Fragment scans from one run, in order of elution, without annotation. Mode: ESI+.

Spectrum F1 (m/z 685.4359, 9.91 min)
109.1045 3; 125.1280 2; 273.1972 2; 277.1040 2; 282.2826 4;
317.2180 3; 325.2541 2; 361.2474 5; 393.3145 4; 423.2057 8;
433.2601 2; 497.2768 2; 522.4441 2; 547.9541 2; 573.2936 5;
574.3175 4; 616.5233 3; 629.3743 20; 630.3688 8; 631.3609 3;
685.4352 100

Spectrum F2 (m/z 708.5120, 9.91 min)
109.1029 5; 114.0625 6; 133.1031 5; 173.0968 5; 174.1069 6;
265.1431 5; 265.2457 7; 300.3453 12; 383.1384 11; 439.2030 45;
440.2022 12; 495.2644 90; 496.2703 32; 497.2638 14; 499.3033 5;
501.4028 5; 551.2469 5; 551.3267 100; 552.3303 65; 553.3286 12;
607.3929 70; 608.3945 25; 609.3937 7; 612.4474 5; 646.7637 5;
663.4548 18; 664.4481 10; 706.5127 6

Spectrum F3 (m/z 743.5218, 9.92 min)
197.1358 7; 247.1363 15; 317.2053 7; 333.2021 7; 335.2137 24;
336.2156 7; 377.3163 18; 431.2924 45; 432.2910 12; 433.3051 100;
434.3114 29; 463.2208 10; 490.3030 8; 491.3031 10; 492.3207 8;
503.3085 7; 505.3319 17; 573.3961 9; 574.3871 8; 614.4310 16;
615.4215 8; 655.4311 47; 656.4349 25; 657.4383 17; 701.4231 18;
702.4409 7; 727.5207 8; 743.5207 15

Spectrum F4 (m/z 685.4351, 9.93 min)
98.9874 6; 109.0919 3; 110.0705 4; 147.1257 4; 159.0834 4;
182.1079 4; 194.1233 4; 200.9641 3; 221.0804 3; 249.1549 3;
251.1755 4; 269.2232 3; 347.1722 4; 348.1498 3; 376.3114 5;
423.1895 9; 424.0276 3; 497.2745 4; 498.2727 4; 533.3671 4;
573.3065 6; 609.3928 4; 619.5295 4; 629.3757 21; 630.3899 6;
683.3857 5; 683.6331 3; 685.4416 100

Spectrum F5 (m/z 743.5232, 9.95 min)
169.0620 11; 247.1396 12; 251.1783 10; 315.1987 10; 317.2018 12;
335.2175 38; 377.3223 26; 378.3242 21; 431.2927 48; 433.3051 100;
434.3112 38; 490.3006 25; 497.2837 18; 498.2805 13; 503.3104 29;
504.3181 10; 505.3150 19; 522.3024 12; 559.3696 9; 574.3923 18;
614.4316 40; 615.4124 36; 616.4448 20; 617.4121 13; 655.4301 26;
657.4505 9; 701.4299 10; 743.5290 14

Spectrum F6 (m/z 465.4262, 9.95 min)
155.1460 5; 183.1785 5; 205.0776 3; 251.1584 5; 337.1929 3;
338.3816 6; 340.3821 10; 378.2846 4; 412.4223 3; 462.5194 3;
465.4248 100

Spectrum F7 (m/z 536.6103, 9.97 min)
282.2782 2; 282.3118 1; 284.3300 3; 285.3326 1; 300.3251 12;
301.3295 2; 312.3692 1; 328.3621 1; 338.3687 1; 536.6113 100

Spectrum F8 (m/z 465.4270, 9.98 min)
158.1886 4; 183.1695 3; 185.1399 2; 214.2602 2; 228.2728 2;
241.2750 3; 247.2078 3; 267.2646 2; 271.9010 2; 284.3247 2;
297.2348 2; 310.3073 2; 339.1414 2; 350.1942 2; 407.3842 2;
448.4441 3; 465.4254 100

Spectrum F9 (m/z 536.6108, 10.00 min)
282.2701 1; 282.3138 2; 283.3180 1; 284.3308 4; 285.3333 1;
300.2793 1; 300.3252 13; 301.3275 2; 338.3748 1; 491.4347 1;
534.5941 1; 536.6113 100

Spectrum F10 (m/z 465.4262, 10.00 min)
98.0619 3; 111.1185 3; 138.1272 3; 267.0032 3; 296.3255 7;
322.3371 2; 462.4462 3; 465.4238 100

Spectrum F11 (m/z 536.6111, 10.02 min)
281.2947 1; 282.2795 2; 282.3124 2; 284.3319 3; 285.3326 1;
300.3261 15; 301.3282 3; 338.3775 1; 536.6110 100

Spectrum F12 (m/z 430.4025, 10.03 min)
95.0711 5; 95.0851 8; 114.0935 6; 130.1253 4; 135.1138 6;
147.1193 12; 149.1324 4; 151.1507 4; 159.1261 4; 161.1304 8;
163.1500 4; 165.0939 5; 181.1245 4; 216.1215 4; 222.1908 4;
238.2489 7; 254.2867 7; 268.2931 5; 271.2269 4; 271.2907 4;
281.3214 4; 298.3011 5; 315.3018 4; 336.3598 8; 340.3514 5;
354.3854 4; 430.4036 100

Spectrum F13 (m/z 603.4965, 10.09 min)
159.0801 2; 160.0990 2; 179.1519 1; 193.1854 1; 267.2698 1;
284.2891 1; 285.2954 2; 324.3774 2; 376.2718 1; 600.5242 2;
601.3646 2; 601.4827 4; 603.4978 100

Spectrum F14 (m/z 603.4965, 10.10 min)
229.1425 2; 241.1308 2; 265.1709 2; 268.0987 2; 282.3161 2;
284.3188 2; 293.1818 2; 318.2206 2; 323.2976 2; 323.3325 5;
353.2341 2; 600.5076 2; 601.4783 25; 601.5579 2; 603.4946 100

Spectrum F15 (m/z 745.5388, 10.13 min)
247.1345 6; 317.2096 4; 335.2188 13; 433.3058 100; 434.3098 25;
435.3212 22; 436.3266 5; 492.3212 4; 507.3484 6; 615.4410 5;
616.4391 4; 617.4478 5; 629.4598 4; 657.4481 41; 658.4489 25;
727.5078 6; 745.5389 8

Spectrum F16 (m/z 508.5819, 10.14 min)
110.0488 1; 128.1403 1; 142.1668 2; 196.2008 1; 254.2760 2;
256.2996 8; 272.2918 6; 273.3072 1; 282.3084 2; 284.3395 3;
300.3180 2; 301.3302 1; 323.1180 1; 337.2620 1; 338.3823 5;
339.3279 1; 340.3915 1; 352.3964 1; 356.3882 10; 357.3945 2;
358.3863 1; 384.4148 2; 424.7950 1; 436.4902 1; 490.4960 3;
506.4934 1; 506.5664 6; 508.5802 100

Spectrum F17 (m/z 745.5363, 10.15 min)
247.1297 6; 317.2068 5; 335.2184 12; 433.3059 100; 434.3090 28;
435.3172 6; 492.3195 11; 505.3273 6; 657.4474 31; 658.4521 15;
745.5336 9

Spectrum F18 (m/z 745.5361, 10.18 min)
335.2190 13; 336.2198 4; 433.3056 100; 434.3088 32; 435.3173 8;
492.3184 19; 493.3247 7; 505.3286 19; 506.3335 6; 616.4468 23;
617.4489 11; 657.4470 20; 658.4479 8; 727.5248 6; 745.5370 13

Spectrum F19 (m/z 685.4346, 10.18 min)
497.2705 1; 685.4339 100

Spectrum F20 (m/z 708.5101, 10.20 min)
439.2018 17; 440.2048 4; 495.2635 88; 496.2668 28; 497.2708 5;
551.3261 100; 552.3290 33; 553.3347 6; 607.3886 84; 608.3917 33;
609.3969 7; 663.4514 53; 664.4548 24; 665.4604 6

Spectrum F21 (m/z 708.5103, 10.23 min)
439.2050 19; 495.2648 99; 496.2689 32; 497.2697 8; 551.3286 100;
552.3284 38; 553.3311 7; 607.3893 71; 608.3928 29; 609.3942 6;
663.4542 48; 664.4536 27; 665.4574 5

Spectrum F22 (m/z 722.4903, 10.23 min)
439.2032 15; 440.1991 4; 495.2643 67; 496.2702 20; 497.2679 6;
551.3262 64; 552.3298 21; 607.3928 42; 608.3934 16; 609.3940 5;
663.4532 19; 664.4521 9; 685.4349 100; 686.4398 6

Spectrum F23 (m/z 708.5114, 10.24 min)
439.2032 16; 440.2041 5; 495.2659 86; 496.2672 31; 497.2703 5;
551.3259 88; 552.3297 39; 553.3331 5; 607.3892 100; 608.3949 34;
609.3918 5; 663.4534 42; 664.4569 24; 665.4625 5

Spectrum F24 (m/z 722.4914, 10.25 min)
439.2005 13; 495.2651 54; 496.2685 17; 551.3272 70; 552.3306 18;
553.3462 5; 607.3892 42; 608.3951 17; 609.3947 6; 663.4562 21;
664.4609 12; 685.4359 100

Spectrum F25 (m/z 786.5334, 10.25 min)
123.0928 34; 124.0879 100; 125.0868 16; 495.2643 37; 496.2652 9;
497.2721 4; 551.3300 22; 552.3335 12; 607.3903 32; 608.3995 9;
663.4501 20; 664.4614 9; 665.4720 4

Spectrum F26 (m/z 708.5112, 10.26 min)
439.2015 20; 440.2053 5; 495.2636 95; 496.2663 30; 497.2700 4;
551.3275 100; 552.3301 36; 553.3320 7; 607.3900 84; 608.3939 32;
609.3967 6; 663.4521 46; 664.4569 19; 665.4582 5

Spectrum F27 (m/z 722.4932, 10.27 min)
439.2029 11; 495.2646 48; 496.2686 14; 551.3280 45; 552.3317 16;
607.3898 27; 608.3923 12; 663.4529 15; 664.4568 5; 685.4351 100;
686.4376 5

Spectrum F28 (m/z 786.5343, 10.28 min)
123.0948 8; 124.0871 100; 125.0831 10; 495.2645 10; 551.3226 10;
552.3454 4; 607.3879 14; 663.4620 6

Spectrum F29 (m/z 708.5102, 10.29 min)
439.2010 22; 495.2638 100; 496.2675 29; 497.2709 6; 551.3265 97;
552.3297 38; 553.3295 8; 607.3893 79; 608.3926 33; 609.3983 7;
663.4521 46; 664.4554 21; 665.4642 5

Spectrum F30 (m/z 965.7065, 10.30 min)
335.2171 28; 485.3589 20; 557.3413 18; 613.4069 30; 614.4149 22;
653.4688 17; 669.4672 32; 670.4731 24; 687.4749 16; 724.5164 17;
725.4922 42; 737.4940 27; 749.4984 100; 750.5098 27; 751.5069 20;
765.4973 17; 765.5416 17; 766.5029 17; 766.5342 16; 819.5726 37;
820.5780 26; 837.5875 71; 838.5883 37; 859.6019 19; 877.6177 44;
878.6213 48; 879.6184 15; 965.6995 35

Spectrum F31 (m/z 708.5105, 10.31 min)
439.2024 18; 440.2090 4; 495.2637 100; 496.2673 26; 497.2704 4;
551.3276 93; 552.3284 31; 553.3326 6; 607.3896 68; 608.3926 24;
609.3959 6; 663.4526 34; 664.4561 18; 665.4605 4

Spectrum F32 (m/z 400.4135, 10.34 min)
170.1849 5; 184.2101 6; 282.3137 100; 283.3159 12; 284.3305 20;
285.3371 6; 287.1265 5; 296.3297 5; 298.3107 5; 300.3312 11;
301.3274 7; 315.3339 5; 344.3496 23; 345.3461 9; 356.2394 5

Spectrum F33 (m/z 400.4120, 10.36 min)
97.1010 6; 282.3135 100; 283.3199 18; 284.3321 21; 297.3283 5;
300.3218 9; 312.2831 5; 314.3393 5; 344.3540 44; 345.3589 10;
347.3622 6; 350.3816 5; 383.3913 5

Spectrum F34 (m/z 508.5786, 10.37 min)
95.0865 1; 126.0590 1; 240.0691 1; 254.2338 1; 254.2815 1;
256.2883 2; 257.2845 2; 272.2950 7; 282.3273 1; 283.2627 3;
284.3253 2; 300.3272 1; 310.3435 1; 338.3199 1; 338.3756 2;
340.3958 2; 352.3981 1; 356.3830 6; 357.3873 3; 358.4005 2;
367.3781 1; 454.4637 1; 505.3544 1; 505.4672 1; 506.5309 1;
506.5626 2; 508.5794 100

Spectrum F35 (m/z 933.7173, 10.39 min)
107.0843 5; 127.1106 5; 175.1531 5; 293.1786 6; 329.2827 6;
375.1985 7; 376.2121 5; 377.1625 5; 431.2200 5; 432.2335 5;
514.3304 6; 525.3597 20; 526.3538 14; 534.3353 6; 581.3976 5;
597.3816 8; 599.4998 6; 600.4902 5; 621.4985 5; 707.4891 6;
764.5703 10; 804.6008 12; 805.4914 5; 805.5967 100; 806.5924 56;
807.5950 24; 808.5967 9; 933.7171 10

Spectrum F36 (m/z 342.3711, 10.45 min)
156.1705 8; 170.1960 9; 184.2086 9; 240.2704 8; 254.2833 100;
255.2881 23; 256.3019 11; 272.2958 49; 273.2985 8; 282.3149 18;
283.3188 5; 298.3495 4; 300.3250 5; 310.3467 12; 340.3924 30;
342.3695 10

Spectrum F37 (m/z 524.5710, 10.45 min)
96.0878 7; 98.0992 6; 117.9581 5; 239.2309 6; 250.2584 6;
256.3205 7; 268.2977 19; 270.2844 7; 282.3157 26; 286.3188 10;
288.1898 6; 296.3344 18; 300.3202 16; 301.3271 7; 310.3478 10;
311.3516 5; 328.3546 51; 329.3604 20; 334.3451 12; 338.3736 9;
352.3558 44; 353.3596 8; 356.3835 15; 370.3740 38; 371.3777 6;
434.2590 5; 522.5596 93; 524.5772 100

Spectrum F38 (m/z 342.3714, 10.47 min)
100.1132 4; 142.1607 8; 184.2040 6; 198.2167 6; 212.2374 4;
226.2552 8; 240.2647 10; 254.2825 100; 255.2868 22; 256.2973 11;
272.2560 5; 272.2951 57; 273.2956 14; 282.3172 10; 310.3475 13;
340.3927 31; 342.3758 17

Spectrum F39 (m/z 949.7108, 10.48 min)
317.2040 17; 319.2282 10; 545.3485 15; 581.3723 10; 637.4766 18;
651.4559 14; 669.4695 14; 696.4967 36; 697.4957 17; 709.4984 17;
710.4842 10; 736.4893 10; 780.5811 11; 781.5798 15; 797.6019 13;
809.5794 10; 819.6026 10; 820.6206 22; 821.6342 11; 837.6191 22;
849.6422 14; 860.6273 13; 861.6290 100; 862.6246 70; 931.7065 37;
932.7252 13; 933.6992 10; 949.7113 68

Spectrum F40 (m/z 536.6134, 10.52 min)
281.2943 1; 282.2794 12; 283.2823 2; 284.3307 6; 299.3053 1;
300.3251 24; 301.3309 4; 338.3766 1; 536.6131 100

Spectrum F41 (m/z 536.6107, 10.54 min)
282.2805 6; 282.3188 2; 283.2841 1; 284.3305 3; 300.3251 24;
301.3325 2; 536.6115 100

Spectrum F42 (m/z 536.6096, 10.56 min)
282.2759 6; 282.3141 2; 283.2826 2; 284.3298 5; 285.3275 1;
300.3250 31; 301.3267 5; 536.6117 100

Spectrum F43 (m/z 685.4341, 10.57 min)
109.1052 3; 112.0506 2; 173.0950 2; 213.1609 2; 216.2370 2;
294.1942 2; 313.2690 3; 412.3198 2; 431.2942 3; 482.2333 2;
503.3088 3; 505.3498 4; 553.3189 2; 589.4317 3; 615.4976 35;
616.5012 12; 617.4702 2; 668.6385 3; 682.6616 3; 685.4360 100

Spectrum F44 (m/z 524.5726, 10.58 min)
151.1513 4; 239.2363 13; 256.3033 9; 267.2625 10; 268.3006 10;
269.3035 4; 282.3091 17; 284.3392 5; 296.3298 4; 299.3127 5;
300.3259 8; 328.3560 31; 329.3540 5; 334.3442 5; 336.3571 17;
338.3776 6; 352.3561 21; 354.3728 20; 355.3787 12; 356.3873 20;
370.3717 22; 371.3648 7; 373.3843 5; 506.5621 4; 521.5853 5;
522.4788 5; 522.5578 100; 524.5724 68

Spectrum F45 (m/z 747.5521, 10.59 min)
259.1370 5; 261.1107 4; 279.1328 5; 300.3221 4; 307.1632 6;
334.1981 5; 337.2374 4; 345.2531 4; 433.3055 100; 434.3055 25;
449.2647 5; 449.2962 6; 451.3195 5; 477.2943 4; 492.3161 18;
493.3270 13; 505.3285 21; 506.3387 8; 519.3428 6; 525.3168 4;
547.3775 7; 561.3936 5; 617.4197 18; 618.4214 10; 729.5500 5;
744.5313 5; 745.5347 7; 747.5604 12

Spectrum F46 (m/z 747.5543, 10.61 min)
207.0989 13; 433.3067 100; 434.3141 25; 492.3213 6; 505.3250 8;
599.3989 5; 600.4016 4; 617.4158 64; 618.4189 31; 619.4062 5;
747.5468 26

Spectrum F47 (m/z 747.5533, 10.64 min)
133.9782 5; 213.1623 5; 223.1223 5; 227.1389 5; 293.2179 6;
300.3209 11; 316.1542 6; 325.1472 4; 333.2178 4; 337.2682 4;
366.2864 4; 389.2400 5; 422.4049 4; 433.3062 100; 434.3190 19;
435.3159 10; 452.1459 4; 509.2814 4; 575.3896 4; 576.4334 5;
617.4161 73; 618.4261 22; 619.3951 6; 619.4321 9; 703.5233 5;
729.5586 5; 745.5139 6; 747.5519 26

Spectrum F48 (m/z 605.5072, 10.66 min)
163.1068 4; 197.1311 3; 266.2873 5; 269.2607 4; 270.3095 5;
282.3248 8; 284.3285 3; 296.3336 9; 315.2905 3; 340.3975 9;
352.3850 7; 366.4006 4; 563.4155 5; 602.5277 5; 602.6439 8;
603.4248 3; 605.5118 100

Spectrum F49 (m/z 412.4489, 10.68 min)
254.2811 4; 284.3322 7; 300.3247 8; 338.3766 12; 356.3868 100;
357.3892 20; 410.4341 12; 410.4696 7

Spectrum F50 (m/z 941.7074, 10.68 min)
181.0510 19; 317.2005 12; 335.2119 20; 335.2345 14; 449.2813 16;
461.3577 12; 541.3911 17; 629.4711 20; 684.4953 14; 701.5002 27;
702.4909 12; 713.5088 16; 740.6016 12; 741.5510 13; 741.6069 13;
753.5183 23; 765.5343 60; 766.5176 17; 781.5231 14; 835.6023 67;
836.6006 21; 837.6091 23; 853.5466 13; 853.6151 100; 854.5580 13;
854.6321 56; 855.6207 14; 941.7061 29

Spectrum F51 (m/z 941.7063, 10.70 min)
247.1328 15; 253.0687 15; 317.2024 28; 335.2209 32; 377.2635 15;
461.3557 17; 505.2733 15; 541.3834 15; 613.4004 25; 629.4748 28;
641.4624 14; 683.4855 26; 701.4945 36; 702.5001 26; 724.5287 25;
741.5366 16; 742.5311 24; 753.5465 15; 765.5234 41; 766.5264 18;
835.6028 39; 836.6069 23; 837.6194 16; 853.6111 100; 854.6223 55;
923.6899 16; 924.6921 16; 941.7070 22

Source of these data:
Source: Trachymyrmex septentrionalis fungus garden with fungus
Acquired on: maXis
Study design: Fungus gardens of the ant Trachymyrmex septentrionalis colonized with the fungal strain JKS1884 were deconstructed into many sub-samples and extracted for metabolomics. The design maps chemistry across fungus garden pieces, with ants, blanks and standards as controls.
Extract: dichloromethane-methanol 2:1
Strain: JKS1884
Method: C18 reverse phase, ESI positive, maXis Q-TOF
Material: fungus garden
Study: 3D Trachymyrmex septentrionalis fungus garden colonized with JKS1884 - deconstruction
